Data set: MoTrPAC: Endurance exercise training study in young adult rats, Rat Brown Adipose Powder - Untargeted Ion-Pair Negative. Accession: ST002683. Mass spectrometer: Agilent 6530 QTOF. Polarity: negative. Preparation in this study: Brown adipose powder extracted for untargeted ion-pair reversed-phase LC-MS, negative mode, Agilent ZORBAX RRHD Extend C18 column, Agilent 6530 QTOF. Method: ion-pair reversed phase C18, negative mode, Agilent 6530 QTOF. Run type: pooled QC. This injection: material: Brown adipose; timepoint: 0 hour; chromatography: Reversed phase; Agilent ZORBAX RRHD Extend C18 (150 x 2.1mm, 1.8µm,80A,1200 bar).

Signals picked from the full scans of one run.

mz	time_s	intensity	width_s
1099.122	669	4.8e3	5
998.092	669	2.7e3	5
395.149	676	4.6e3	21
616.112	676	3.7e3	5
62.987	676	3.7e3	11
99.926	676	2.7e3	3
125.984	676	2.2e3	8
226.995	677	5.9e3	5
63.993	677	5.7e3	5
561.541	677	5.5e3	7
161.913	677	3.7e3	7
1097.631	678	8.8e3	6
1108.623	678	2.6e3	8
1100.135	678	2.2e3	6
1171.778	678	2.1e3	6
1109.124	679	6.0e3	8
1127.098	679	5.0e3	10
207.012	679	3.0e3	4
546.075	680	1.0e4	7
1090.149	680	2.2e3	5
507.996	681	2.6e3	8
1104.150	682	7.8e3	8
1014.154	682	7.3e3	7
1115.640	682	3.2e3	6
1131.107	682	2.9e3	10
784.148	682	2.9e3	6
1159.103	683	1.1e4	5
836.074	683	7.6e3	6
766.108	683	3.2e3	6
1036.136	683	2.8e3	6
229.941	684	8.2e3	5
527.971	684	7.9e3	19
858.058	684	2.8e3	5
612.948	685	6.1e3	16
634.930	685	2.5e3	13
128.950	685	2.3e3	8
1103.148	686	6.7e3	6
719.907	686	2.5e3	14
868.047	688	1.0e4	6
116.929	688	4.6e3	23
422.530	688	2.8e3	7
560.275	688	2.2e3	6
399.323	689	6.2e3	7
402.298	689	5.8e3	7
890.028	689	4.6e3	6
1047.274	689	4.3e3	7
912.011	689	2.5e3	6
963.089	689	2.2e3	5
339.302	690	4.8e3	6
366.266	693	1.1e4	6
1026.153	693	1.0e4	6
1048.134	693	4.0e3	6
928.123	693	3.1e3	7
369.240	693	2.6e3	7
927.122	693	2.6e3	7
882.079	693	2.4e3	5
818.012	695	6.1e3	9
637.287	695	3.7e3	6
866.160	696	3.0e3	6
1064.131	696	2.5e3	8
784.150	697	9.3e3	6
1042.148	697	6.5e3	6
856.086	699	6.7e3	7
1144.170	700	5.9e3	7
343.260	700	3.9e3	5
560.591	700	3.4e3	8
1166.152	700	2.6e3	6
477.185	701	7.7e3	5
168.990	702	5.9e3	6
346.056	704	2.2e3	51
357.312	705	3.9e3	7
288.979	706	6.8e3	6
485.334	708	2.9e3	8
725.117	709	6.4e3	7
259.002	710	2.5e3	16
339.302	711	1.1e4	7
244.986	715	4.2e3	12
180.990	715	3.3e3	10
621.897	715	2.3e3	84
656.832	716	6.2e3	30
741.810	719	6.5e3	26
343.261	719	5.1e3	7
486.877	722	7.9e3	33
911.765	722	4.4e3	27
1081.721	722	3.8e3	21
571.854	723	7.7e3	29
316.921	723	6.5e3	41
826.787	723	6.2e3	28
996.743	723	3.6e3	28
1166.698	724	2.8e3	21
432.272	726	7.9e3	8
141.017	727	3.9e3	7
143.992	727	3.6e3	8
990.726	727	3.0e3	11
305.024	727	2.4e3	7
390.001	727	2.3e3	6
468.964	728	2.3e3	13
299.007	729	8.4e3	8
465.989	729	3.6e3	8
814.753	729	2.9e3	16
